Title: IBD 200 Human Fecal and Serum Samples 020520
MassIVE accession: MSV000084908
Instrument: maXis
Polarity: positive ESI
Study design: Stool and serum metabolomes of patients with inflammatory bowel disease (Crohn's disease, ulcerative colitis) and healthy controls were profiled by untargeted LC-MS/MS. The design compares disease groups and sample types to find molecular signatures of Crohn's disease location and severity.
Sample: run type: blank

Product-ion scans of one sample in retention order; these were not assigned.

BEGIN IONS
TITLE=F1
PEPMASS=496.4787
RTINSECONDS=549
97.1026 61
118.9982 87
121.0147 999
122.0161 95
137.0095 765
138.0106 83
153.0045 457
155.0192 93
171.0157 184
205.1089 127
223.1189 139
237.2213 58
239.1158 105
254.2496 134
END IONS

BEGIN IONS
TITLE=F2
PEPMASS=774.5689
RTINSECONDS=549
115.0776 96
117.0927 370
133.0878 163
175.1332 158
184.0758 999
215.1468 109
233.1769 103
770.6761 243
771.0042 92
771.5138 249
771.6769 161
772.0220 250
772.5250 200
774.5652 651
END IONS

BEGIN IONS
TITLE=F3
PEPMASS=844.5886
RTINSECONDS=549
115.0755 117
117.0926 315
144.0793 104
175.1347 223
184.0755 999
186.1246 124
215.1516 93
233.1746 108
511.3643 302
512.3651 115
841.6088 192
842.5964 229
842.6544 145
844.5865 586
END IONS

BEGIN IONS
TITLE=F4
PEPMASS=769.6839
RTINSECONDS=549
87.0452 66
89.0618 70
101.0609 76
115.0767 79
117.0919 124
177.1158 65
179.0030 76
184.0747 999
186.1247 52
233.1791 87
338.3448 53
767.5465 80
767.6334 50
769.6757 432
END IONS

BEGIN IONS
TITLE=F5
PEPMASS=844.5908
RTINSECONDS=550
115.0789 95
117.0920 168
175.1343 171
184.0755 999
186.1237 130
233.1779 157
273.1883 92
511.3673 213
840.5874 88
841.5357 90
841.5964 189
841.6435 203
842.5876 299
844.5840 667
END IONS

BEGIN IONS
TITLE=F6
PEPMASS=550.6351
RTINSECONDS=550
83.0862 30
149.1362 23
266.2507 34
266.2873 22
283.2643 113
284.2643 42
294.2490 30
294.2842 44
298.3463 36
312.2599 36
535.4407 25
547.4406 78
548.4616 57
550.6295 999
END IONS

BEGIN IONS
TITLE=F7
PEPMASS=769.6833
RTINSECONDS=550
87.0465 129
89.0609 108
101.0608 148
115.0765 90
117.0929 164
144.0774 103
166.0894 90
175.1335 164
177.1131 78
179.0033 80
184.0749 999
233.1782 83
767.5424 97
769.6740 466
END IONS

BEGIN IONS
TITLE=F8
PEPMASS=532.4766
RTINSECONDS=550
121.0151 877
137.0104 572
153.0055 482
179.0027 601
180.0040 253
194.9966 525
213.0076 266
214.9894 272
223.1205 310
473.3922 308
511.4144 311
529.3508 308
529.4268 999
530.4308 536
END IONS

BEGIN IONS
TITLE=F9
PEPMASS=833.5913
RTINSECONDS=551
117.0931 213
175.1339 146
184.0750 999
186.1262 168
360.3235 567
361.3278 169
497.3827 567
814.5590 263
815.5582 172
829.5532 169
830.0624 156
830.5656 242
830.6424 165
831.6218 161
END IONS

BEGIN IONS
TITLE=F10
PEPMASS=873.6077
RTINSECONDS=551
99.0806 129
115.0756 133
117.0929 350
175.1345 144
184.0783 338
233.1766 237
291.2229 140
338.3440 145
475.4015 135
511.3634 294
870.6196 165
871.5604 258
871.6145 335
873.5989 999
END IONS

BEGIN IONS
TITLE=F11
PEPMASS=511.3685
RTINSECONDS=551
81.0710 47
83.0864 85
95.0867 63
109.1036 56
121.0151 44
137.0095 85
149.1335 45
153.0060 66
233.2287 47
252.2691 73
268.2636 203
508.5794 49
509.3512 117
511.3625 999
END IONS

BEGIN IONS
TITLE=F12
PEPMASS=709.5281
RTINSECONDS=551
89.0603 22
117.0924 48
133.0878 25
175.1332 39
184.0754 113
185.0783 33
691.6018 29
706.4897 24
706.5841 31
707.1707 261
707.5074 991
707.6014 46
707.6530 25
709.5210 999
END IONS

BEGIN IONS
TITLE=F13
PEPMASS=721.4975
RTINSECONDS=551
101.0594 47
117.0918 102
121.0137 54
124.0806 48
175.1347 56
177.1150 50
184.0739 435
186.1249 47
205.1092 51
391.3086 58
457.3898 84
475.4011 190
719.4771 116
721.4875 999
END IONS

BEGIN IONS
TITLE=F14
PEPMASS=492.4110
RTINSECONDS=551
95.0880 223
121.0142 340
121.1028 232
137.0093 999
139.0061 816
153.0052 488
155.0013 612
171.0141 261
173.0097 298
220.1685 221
237.2219 306
239.1148 246
254.2493 378
489.4034 325
END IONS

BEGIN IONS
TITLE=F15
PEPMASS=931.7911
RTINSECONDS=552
184.0758 225
434.3017 232
511.3625 559
512.3664 246
513.3686 240
601.4874 999
602.4892 475
603.4932 241
677.4871 488
678.4884 240
679.4871 195
769.6763 779
770.6768 416
846.6679 209
END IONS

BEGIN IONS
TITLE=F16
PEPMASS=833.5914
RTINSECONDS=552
117.0921 222
133.0868 178
175.1333 470
184.0758 999
186.1255 180
233.1774 198
291.2205 199
360.3233 613
497.3811 551
814.5614 466
829.5576 277
830.0567 315
830.5563 290
831.5616 237
END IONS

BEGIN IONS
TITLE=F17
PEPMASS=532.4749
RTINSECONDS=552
121.0154 195
137.0080 88
153.0044 93
171.0139 93
179.0017 223
194.9969 141
196.9784 158
205.1097 82
210.9929 101
229.0051 124
529.4252 361
530.3856 124
530.4248 236
532.4714 999
END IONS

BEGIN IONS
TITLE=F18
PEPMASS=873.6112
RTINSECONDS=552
115.0757 133
117.0928 447
175.1365 302
184.0733 295
185.1177 185
233.1762 254
475.4071 127
511.3651 163
512.3643 139
870.6321 269
871.5761 202
871.6339 279
871.7001 155
873.6008 999
END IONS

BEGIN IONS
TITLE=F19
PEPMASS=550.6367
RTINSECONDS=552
123.0439 23
135.1192 27
237.2198 43
266.2497 53
282.2862 23
283.2634 56
284.2636 23
294.2450 47
294.2845 47
298.3501 23
547.4235 39
547.4671 50
548.4637 45
550.6296 999
END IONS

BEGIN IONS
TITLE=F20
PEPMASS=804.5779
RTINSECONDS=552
115.0750 129
117.0913 273
175.1363 151
177.1122 95
184.0752 999
186.1259 90
233.1761 107
471.3743 117
800.5499 172
801.0386 122
801.6022 318
801.6786 103
802.5975 629
802.6778 115
END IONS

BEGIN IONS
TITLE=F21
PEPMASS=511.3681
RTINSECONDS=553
83.0861 40
95.0863 50
97.1012 57
111.1186 44
121.0155 49
123.1216 36
153.0048 60
171.0160 46
251.2393 48
268.2636 228
269.2696 56
508.5808 43
509.3433 124
511.3630 999
END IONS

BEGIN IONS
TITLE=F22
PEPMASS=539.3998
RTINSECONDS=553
83.0886 127
97.1015 136
111.1172 80
137.0086 89
153.0054 81
237.2243 85
264.2688 203
269.2842 683
270.2888 152
282.2824 84
536.5787 147
536.6123 111
537.3751 147
539.3946 999
END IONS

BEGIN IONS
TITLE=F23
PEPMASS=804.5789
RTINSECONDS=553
115.0759 137
117.0918 309
133.0862 162
175.1336 407
184.0754 999
186.1240 142
273.1898 143
800.5394 195
800.5804 256
801.0384 286
801.5504 193
801.6103 327
801.6812 213
802.5959 783
END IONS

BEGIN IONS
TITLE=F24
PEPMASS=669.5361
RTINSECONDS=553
117.0941 317
137.0109 788
153.0055 661
175.1340 562
263.2368 348
339.2361 651
391.3156 348
407.3022 999
507.4198 378
633.5135 437
635.5145 280
652.5239 528
666.4940 645
667.4792 680
END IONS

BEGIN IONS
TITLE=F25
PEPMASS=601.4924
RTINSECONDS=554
164.9866 294
179.0041 641
180.9819 139
194.9967 297
197.0140 249
210.9888 218
213.0090 135
229.0052 221
267.0894 180
281.1062 108
598.4567 196
599.3615 264
599.4014 359
599.4665 999
END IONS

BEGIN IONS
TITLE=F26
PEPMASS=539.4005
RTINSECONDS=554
137.0105 85
153.0022 136
223.0655 62
225.0436 82
264.2685 251
265.2714 78
266.2841 78
282.2777 125
523.3986 127
536.4005 65
536.5863 110
537.3746 82
537.5851 129
539.3948 999
END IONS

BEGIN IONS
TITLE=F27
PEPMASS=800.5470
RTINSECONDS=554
81.0321 74
115.0763 97
117.0922 170
175.1347 197
177.1129 74
184.0752 999
185.0803 63
186.1242 84
215.1476 85
233.1788 94
797.5617 65
797.7116 158
798.7059 82
800.5372 270
END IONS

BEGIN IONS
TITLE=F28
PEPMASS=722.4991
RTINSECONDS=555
115.0737 119
117.0923 354
133.0877 113
175.1353 112
177.1172 98
184.0735 191
186.1266 178
233.1782 125
475.4033 89
538.5167 94
719.4993 166
720.4808 155
720.6003 105
722.4916 999
END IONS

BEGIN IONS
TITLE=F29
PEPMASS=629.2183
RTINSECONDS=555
73.0473 10
223.0661 19
224.0660 9
225.0612 18
293.1434 19
294.1437 12
295.1459 17
355.0711 22
356.0739 11
357.0714 23
427.1468 10
626.4518 10
627.4556 21
629.2102 999
END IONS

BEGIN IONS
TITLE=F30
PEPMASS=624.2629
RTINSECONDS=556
207.0330 35
223.0645 153
225.0456 46
267.0367 36
281.0535 58
293.1442 141
299.0639 41
355.0717 182
356.0717 65
425.1492 76
477.9919 42
540.0067 126
558.0172 33
622.0295 999
END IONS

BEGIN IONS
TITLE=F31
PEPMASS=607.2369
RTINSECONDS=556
73.0476 301
207.0343 161
223.0654 523
225.0461 199
267.0015 255
281.0524 171
285.0110 378
293.1439 407
299.0630 178
355.0710 999
356.0716 340
357.0686 186
371.1027 215
425.1488 325
END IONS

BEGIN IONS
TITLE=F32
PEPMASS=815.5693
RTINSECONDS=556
115.0770 47
117.0915 88
133.0870 44
175.1336 75
184.0747 999
233.1776 66
338.3435 54
355.0690 45
811.6626 44
812.6766 46
813.5328 53
813.5901 65
813.6852 242
815.5615 457
END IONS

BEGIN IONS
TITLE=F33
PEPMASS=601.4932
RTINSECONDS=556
164.9867 516
179.0017 999
180.0046 190
180.9801 245
180.9983 200
194.9978 674
197.0148 243
213.0074 294
229.0047 177
249.0824 214
281.1044 220
598.4266 247
599.4116 614
599.4634 661
END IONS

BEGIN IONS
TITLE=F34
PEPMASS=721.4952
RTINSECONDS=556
81.0315 70
89.0608 54
101.0607 60
102.0676 33
115.0760 31
117.0914 92
133.0885 48
166.0920 52
175.1338 79
177.1135 40
184.0753 188
719.4016 36
719.4908 108
721.4871 999
END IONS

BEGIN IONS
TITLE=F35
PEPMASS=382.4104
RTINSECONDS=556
74.0607 91
111.0353 41
184.0727 46
193.0552 60
194.0606 46
195.0589 34
209.0806 37
210.0493 31
340.3653 133
341.3573 31
382.4055 999
END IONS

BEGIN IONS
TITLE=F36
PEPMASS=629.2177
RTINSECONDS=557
223.0658 26
224.0662 15
225.0614 12
293.1419 17
294.1455 12
295.1446 13
355.0726 14
356.0721 13
357.0675 35
373.1007 12
427.1464 15
626.4490 11
627.4537 30
629.2100 999
END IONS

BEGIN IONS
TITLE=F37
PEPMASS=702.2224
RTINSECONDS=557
184.0748 183
223.0655 395
281.0529 193
285.0109 119
297.0839 140
299.0641 225
341.0195 210
355.0713 999
356.0723 330
357.0703 194
359.0300 208
371.1028 344
372.1030 127
429.0896 297
END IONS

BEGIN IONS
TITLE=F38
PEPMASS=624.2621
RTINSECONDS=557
223.0650 61
225.0475 21
266.9985 20
281.0534 20
285.0126 23
293.1433 62
299.0634 24
355.0716 91
356.0721 36
425.1486 31
477.9911 27
540.0048 100
558.0179 33
622.0296 999
END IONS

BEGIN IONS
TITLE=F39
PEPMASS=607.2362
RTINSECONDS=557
73.0477 357
161.1348 237
223.0648 681
225.0457 245
267.0008 380
281.0538 203
285.0114 447
293.1439 518
299.0642 266
355.0710 999
356.0713 319
357.0700 230
371.1020 246
425.1499 330
END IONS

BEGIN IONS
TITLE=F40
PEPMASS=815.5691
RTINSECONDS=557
89.0615 30
101.0601 34
115.0757 38
117.0912 102
133.0848 32
175.1337 117
184.0746 999
185.0777 47
207.1298 33
233.1761 42
798.5709 35
812.6655 72
813.5448 66
813.6882 138
END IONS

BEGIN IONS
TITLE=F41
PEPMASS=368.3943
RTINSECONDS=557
73.0474 407
91.0590 91
102.0928 102
151.0232 89
207.0357 152
265.0201 89
266.9999 587
268.0027 110
268.9819 232
281.0516 373
283.0305 104
285.0116 416
299.0635 282
368.3897 999
END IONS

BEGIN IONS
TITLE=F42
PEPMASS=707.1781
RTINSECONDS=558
184.0753 26
223.0658 27
281.0525 14
299.0663 14
341.0192 12
343.0190 14
355.0715 41
356.0725 37
357.0705 57
358.0700 13
361.0273 12
373.1004 17
431.0884 16
707.1691 999
END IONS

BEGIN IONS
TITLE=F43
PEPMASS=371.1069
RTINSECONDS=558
73.0474 603
149.0456 258
266.9995 999
267.9998 289
268.9837 240
281.0533 347
282.0538 155
285.0110 537
286.0117 168
287.0110 156
299.0648 195
368.3914 795
368.4249 190
369.3965 257
END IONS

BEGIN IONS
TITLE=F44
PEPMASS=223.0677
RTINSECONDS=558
75.0270 63
118.9977 82
133.0130 185
137.0087 83
151.0258 172
164.9872 56
189.0234 52
191.0023 999
192.0031 152
192.9984 188
207.0334 414
209.0132 609
210.0122 139
211.0105 82
END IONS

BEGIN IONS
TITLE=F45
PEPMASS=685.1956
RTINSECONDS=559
223.0648 395
281.0545 150
285.0114 196
299.0636 153
341.0199 381
342.0201 148
355.0717 999
356.0732 329
357.0686 191
359.0302 421
371.1024 310
407.3021 291
429.0898 361
430.0925 139
END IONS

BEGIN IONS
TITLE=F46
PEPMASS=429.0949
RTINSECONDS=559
133.0501 506
149.0455 530
164.9883 642
167.0569 200
179.0035 999
180.9809 382
194.9986 675
196.9781 158
197.0135 432
198.9934 227
210.9922 295
213.0080 203
214.9884 143
229.0038 212
END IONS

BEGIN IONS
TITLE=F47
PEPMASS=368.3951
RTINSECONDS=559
73.0479 999
88.0769 152
102.0917 202
116.1090 165
167.0554 172
250.9702 207
266.9992 736
267.0363 199
268.9787 370
281.0499 253
283.0282 173
285.0113 453
286.0155 159
299.0638 169
END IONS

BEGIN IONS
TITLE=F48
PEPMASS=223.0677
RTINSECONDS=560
73.0465 122
118.9986 265
133.0147 108
151.0264 141
153.0067 119
162.9700 122
189.0268 199
191.0041 799
192.0029 298
193.0013 245
207.0332 627
209.0137 999
210.0141 184
211.0135 105
END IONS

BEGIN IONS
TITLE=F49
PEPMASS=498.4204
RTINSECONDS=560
121.0145 999
122.0145 101
123.0116 83
137.0097 648
138.0099 93
139.0053 71
153.0050 340
155.0199 106
171.0156 165
205.1083 95
223.1201 79
239.1124 76
254.2501 128
391.3056 61
END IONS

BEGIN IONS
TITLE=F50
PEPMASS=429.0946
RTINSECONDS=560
133.0517 480
149.0455 571
164.9856 567
167.0563 311
179.0024 999
180.9820 257
194.9976 624
196.9774 124
197.0127 292
198.9927 121
210.9933 179
213.0079 100
214.9876 190
229.0036 239
END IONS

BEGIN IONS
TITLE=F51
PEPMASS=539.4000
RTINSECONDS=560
137.0097 152
256.2662 648
264.2688 289
266.2864 140
282.2811 151
283.2667 442
284.2982 899
285.3040 228
311.2952 793
523.4015 149
536.5934 271
537.4071 207
537.6154 151
539.3929 999
END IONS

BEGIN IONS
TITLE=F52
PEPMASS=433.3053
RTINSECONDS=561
164.9868 490
165.9863 100
179.0022 999
180.0021 208
180.9817 284
194.9976 594
195.9977 100
196.9767 143
197.0129 319
198.9933 169
210.9930 172
213.0080 234
214.9875 155
229.0029 197
END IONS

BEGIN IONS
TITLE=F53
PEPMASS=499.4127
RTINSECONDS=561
118.9981 61
121.0145 999
122.0144 119
123.0107 100
137.0092 682
138.0111 107
153.0038 322
155.0199 113
171.0151 177
205.1084 135
223.1190 119
239.1152 61
254.2522 75
391.3095 60
END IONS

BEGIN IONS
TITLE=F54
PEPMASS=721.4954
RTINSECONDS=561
89.0600 46
115.0763 40
117.0931 60
131.0735 39
133.0852 75
137.0083 37
153.0038 32
175.1362 59
177.1116 49
184.0764 236
233.1765 46
407.3006 35
719.5034 96
721.4881 999
END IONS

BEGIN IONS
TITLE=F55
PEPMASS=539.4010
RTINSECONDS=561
137.0106 134
256.2653 999
257.2594 161
264.2676 159
266.2843 114
283.2766 197
284.2975 735
311.2947 831
312.2969 176
355.0704 146
523.4014 141
536.6125 153
537.3910 144
537.4559 105
END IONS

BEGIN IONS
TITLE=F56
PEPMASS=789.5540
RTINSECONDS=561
115.0768 49
117.0915 101
175.1344 63
184.0747 999
185.0782 65
215.1461 48
233.1734 93
785.5167 49
785.6496 57
786.5269 83
786.6013 154
787.6086 145
787.6675 120
789.5479 208
END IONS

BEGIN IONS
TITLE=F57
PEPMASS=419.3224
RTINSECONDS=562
71.0868 122
123.0865 63
123.1171 64
133.0140 107
149.0246 999
150.0309 87
151.0278 150
183.0496 78
320.2601 62
349.1658 78
357.0871 61
416.3531 405
416.4124 111
417.3600 247
END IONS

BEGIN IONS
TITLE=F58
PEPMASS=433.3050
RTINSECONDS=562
164.9867 503
165.9870 87
179.0024 999
180.0023 173
180.9820 274
194.9974 515
195.9986 121
196.9777 111
197.0133 276
198.9934 116
210.9929 180
213.0068 198
214.9874 118
229.0028 157
END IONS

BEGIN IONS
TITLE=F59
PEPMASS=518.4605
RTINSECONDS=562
121.0147 999
123.0130 119
137.0107 451
153.0051 235
171.0141 142
205.1090 233
221.1021 110
223.1185 143
391.3086 113
392.3080 95
457.3964 102
475.4017 203
516.4365 91
518.4548 758
END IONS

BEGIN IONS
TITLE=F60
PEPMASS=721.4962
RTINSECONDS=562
89.0603 50
115.0775 71
117.0926 87
133.0888 45
166.0918 50
166.1299 41
175.1347 60
184.0739 330
186.1234 58
238.9704 43
705.5074 45
718.5742 47
719.4761 156
721.4882 999
END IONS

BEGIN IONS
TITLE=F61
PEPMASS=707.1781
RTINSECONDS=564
184.0747 132
223.0659 19
355.0741 21
356.0717 20
357.0698 29
358.0706 18
371.1049 27
372.1012 25
373.0981 39
431.0877 28
447.1183 19
704.5795 18
705.4919 27
707.1689 999
END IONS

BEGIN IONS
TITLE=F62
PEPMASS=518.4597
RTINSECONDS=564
121.0146 999
122.0149 154
137.0094 924
153.0051 438
155.0198 161
171.0153 411
205.1084 272
221.1037 136
223.1195 183
239.1118 114
391.3054 173
475.4009 154
515.4417 125
518.4557 593
END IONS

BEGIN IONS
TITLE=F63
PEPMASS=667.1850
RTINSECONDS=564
175.1321 159
341.0204 399
355.0734 542
356.0724 227
359.0293 495
407.3055 166
429.0898 999
430.0909 439
431.0847 229
649.5037 198
651.5194 250
652.5195 142
665.4055 180
665.4899 380
END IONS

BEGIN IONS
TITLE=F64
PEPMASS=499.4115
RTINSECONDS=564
121.0147 999
122.0143 127
123.0116 102
137.0098 921
138.0095 88
139.0070 107
153.0044 470
155.0198 158
171.0156 273
205.1093 168
221.1049 78
223.1184 76
239.1155 84
254.2517 102
END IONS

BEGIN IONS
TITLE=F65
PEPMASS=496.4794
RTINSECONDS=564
119.0003 67
121.0144 999
122.0142 124
137.0096 687
138.0110 79
139.0049 53
153.0049 354
155.0197 79
171.0154 196
205.1084 81
223.1198 88
239.1147 54
254.2502 137
391.3099 57
END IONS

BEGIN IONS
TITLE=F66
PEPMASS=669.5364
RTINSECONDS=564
137.0095 270
153.0050 356
339.2347 394
341.0211 726
355.0710 425
359.0308 999
360.0288 226
361.0309 286
407.3033 233
429.0895 305
633.5137 267
651.5201 340
667.4349 283
667.4995 388
END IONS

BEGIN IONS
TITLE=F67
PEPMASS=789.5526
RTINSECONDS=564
101.0609 89
117.0922 93
175.1335 112
184.0748 999
185.0773 66
186.1268 69
233.1768 96
785.6490 58
786.5181 117
786.5977 250
787.5351 100
787.6018 191
787.6639 136
789.5455 188
END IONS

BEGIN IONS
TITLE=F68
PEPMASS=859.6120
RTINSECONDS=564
101.0607 50
115.0752 53
117.0905 140
175.1354 81
184.0740 395
185.0784 49
186.1261 56
441.2985 999
442.3044 250
856.2120 83
856.6027 50
857.1879 707
857.5715 72
857.6282 51
END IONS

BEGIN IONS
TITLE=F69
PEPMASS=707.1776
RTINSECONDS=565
117.0934 63
184.0751 333
185.0790 46
357.0688 26
371.1009 41
372.1013 35
373.0997 57
431.0893 26
447.1189 28
703.5703 36
704.5789 66
705.5028 62
705.5718 38
707.1696 999
END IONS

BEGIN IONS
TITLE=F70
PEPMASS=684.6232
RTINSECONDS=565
137.0095 453
153.0044 263
155.0204 78
171.0155 220
355.0739 114
389.2910 337
390.2923 109
391.3026 102
407.3017 999
408.3029 377
409.2980 163
649.5727 93
667.5850 88
684.6132 137
END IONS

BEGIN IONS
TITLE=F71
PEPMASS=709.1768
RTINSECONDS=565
69.0480 16
117.0924 53
137.0100 18
175.1344 18
184.0751 54
357.0722 21
407.3009 33
691.6027 17
705.4921 35
706.4857 24
706.5853 44
707.1693 696
707.5071 999
709.1681 407
END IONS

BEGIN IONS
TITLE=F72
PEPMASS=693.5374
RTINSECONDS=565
115.0744 22
117.0925 37
184.0751 53
233.1794 16
264.2704 16
407.2974 27
429.2812 17
677.5543 21
690.3688 14
690.4565 24
690.5403 20
691.3847 19
691.5109 95
693.5280 999
END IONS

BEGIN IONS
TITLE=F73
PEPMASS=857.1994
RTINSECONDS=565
101.0592 77
115.0771 125
117.0918 159
157.1221 59
175.1344 59
184.0743 580
186.1242 66
441.2998 999
442.3003 159
853.6111 60
854.6024 63
855.2172 182
855.6048 74
857.1866 826
END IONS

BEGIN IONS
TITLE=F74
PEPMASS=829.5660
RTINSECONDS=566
115.0771 148
117.0920 310
157.1040 102
175.1355 333
184.0753 999
186.1266 143
214.1382 101
215.1442 133
233.1770 210
533.3842 111
814.5562 171
825.6255 105
826.5887 100
827.6459 242
END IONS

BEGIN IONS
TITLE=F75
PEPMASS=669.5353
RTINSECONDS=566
137.0083 425
147.0670 354
153.0046 593
171.0140 243
207.0356 290
339.2330 430
341.0213 681
359.0295 697
407.3024 499
633.5082 433
635.5214 226
651.5158 406
666.4898 424
667.4958 999
END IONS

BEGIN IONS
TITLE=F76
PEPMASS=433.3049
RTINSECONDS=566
164.9865 493
179.0023 999
180.0026 180
180.9821 300
194.9973 485
195.9978 87
196.9779 100
197.0123 246
198.9924 111
210.9923 149
213.0078 173
214.9877 92
229.0029 138
249.0804 89
END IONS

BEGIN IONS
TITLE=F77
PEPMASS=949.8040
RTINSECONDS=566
205.1087 29
391.3092 34
457.3901 385
458.3920 130
459.3912 37
475.4008 999
476.4030 388
477.4040 140
601.4874 139
602.4875 78
603.4859 36
769.6729 95
770.6772 75
771.6765 29
END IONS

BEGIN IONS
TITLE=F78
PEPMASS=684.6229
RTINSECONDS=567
137.0096 476
139.0053 125
153.0044 254
171.0162 143
355.0718 87
389.2926 393
390.2920 107
391.3025 96
407.3023 999
408.3026 278
409.3018 121
649.5762 112
667.5875 122
682.5932 79
END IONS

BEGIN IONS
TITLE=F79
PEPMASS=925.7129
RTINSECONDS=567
433.2995 999
434.3009 370
435.2988 159
436.3005 32
473.2927 59
474.2956 27
475.2935 11
475.4001 12
511.3619 37
512.3629 13
601.4867 19
602.4911 16
END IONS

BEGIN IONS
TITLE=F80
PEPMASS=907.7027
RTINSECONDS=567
307.2132 63
433.2994 999
434.3016 646
435.3004 600
436.3006 198
437.2971 56
475.3976 80
601.4863 526
602.4900 276
603.4868 142
604.4891 44
745.5828 66
746.5855 55
747.5706 48
END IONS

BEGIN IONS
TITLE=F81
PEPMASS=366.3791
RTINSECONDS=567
69.0707 127
79.0539 175
85.1035 160
88.0755 257
97.1029 172
102.0937 171
111.0813 187
114.0945 153
116.1090 162
135.1169 139
284.2955 999
285.3012 337
326.3465 174
366.3741 363
END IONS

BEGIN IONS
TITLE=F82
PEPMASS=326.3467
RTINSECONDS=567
71.0860 19
74.0613 123
85.1018 25
131.0010 17
137.0075 13
142.9983 10
154.9990 11
157.0067 18
248.9928 21
250.9873 10
258.9803 15
284.3319 32
285.3380 15
326.3431 999
END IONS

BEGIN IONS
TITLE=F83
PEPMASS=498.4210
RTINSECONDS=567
118.9985 86
121.0145 999
122.0145 137
123.0121 77
137.0096 572
138.0095 116
139.0066 60
153.0042 279
155.0191 96
171.0145 161
205.1088 136
223.1181 80
254.2494 87
475.3996 54
END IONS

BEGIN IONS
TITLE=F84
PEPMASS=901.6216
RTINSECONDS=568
281.1082 10
433.2996 999
434.3017 373
435.2994 158
436.2992 29
601.4854 12
901.6163 12
END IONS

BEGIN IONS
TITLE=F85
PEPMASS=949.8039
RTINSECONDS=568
391.3107 29
457.3907 351
458.3931 130
459.3914 35
473.2902 28
475.4007 999
476.4032 371
477.4005 123
601.4860 140
602.4915 66
603.4872 28
769.6725 94
770.6772 68
771.6749 35
END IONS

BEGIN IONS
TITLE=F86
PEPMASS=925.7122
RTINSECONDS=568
263.0976 11
281.1056 11
433.2998 999
434.3020 363
435.3015 140
436.3004 32
473.2913 69
474.2948 25
475.2914 14
475.3994 11
511.3612 20
601.4873 21
602.4868 11
END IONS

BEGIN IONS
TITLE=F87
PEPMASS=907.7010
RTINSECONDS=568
289.2038 41
433.2994 999
434.3011 802
435.2998 668
436.2994 243
437.2995 68
457.3886 37
475.3987 64
476.4013 40
601.4874 517
602.4900 258
603.4896 119
745.5844 53
747.5643 37
END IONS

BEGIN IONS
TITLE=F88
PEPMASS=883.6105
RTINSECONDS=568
101.0614 45
147.1224 41
433.2993 999
434.3015 313
435.2975 142
477.2744 40
495.2807 41
509.2985 72
561.3643 52
577.3977 136
578.3993 61
579.3845 107
580.3774 46
705.4614 38
END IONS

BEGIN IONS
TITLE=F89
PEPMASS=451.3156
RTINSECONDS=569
164.9872 470
179.0021 999
180.0029 135
180.9829 321
194.9974 554
197.0123 297
198.9921 148
210.9936 185
213.0075 255
229.0031 268
249.0800 147
263.0956 103
267.0916 129
433.3000 201
END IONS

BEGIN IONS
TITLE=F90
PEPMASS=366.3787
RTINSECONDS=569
71.0854 129
74.0618 138
81.0708 201
83.0857 124
88.0763 262
97.0642 106
102.0910 263
114.0938 121
184.0780 101
195.0043 121
284.2971 380
326.3430 999
327.3426 153
364.3575 155
END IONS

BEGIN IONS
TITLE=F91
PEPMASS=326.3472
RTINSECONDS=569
71.0859 10
74.0608 164
75.0640 9
85.1020 8
284.3324 83
285.3340 19
326.3428 999
END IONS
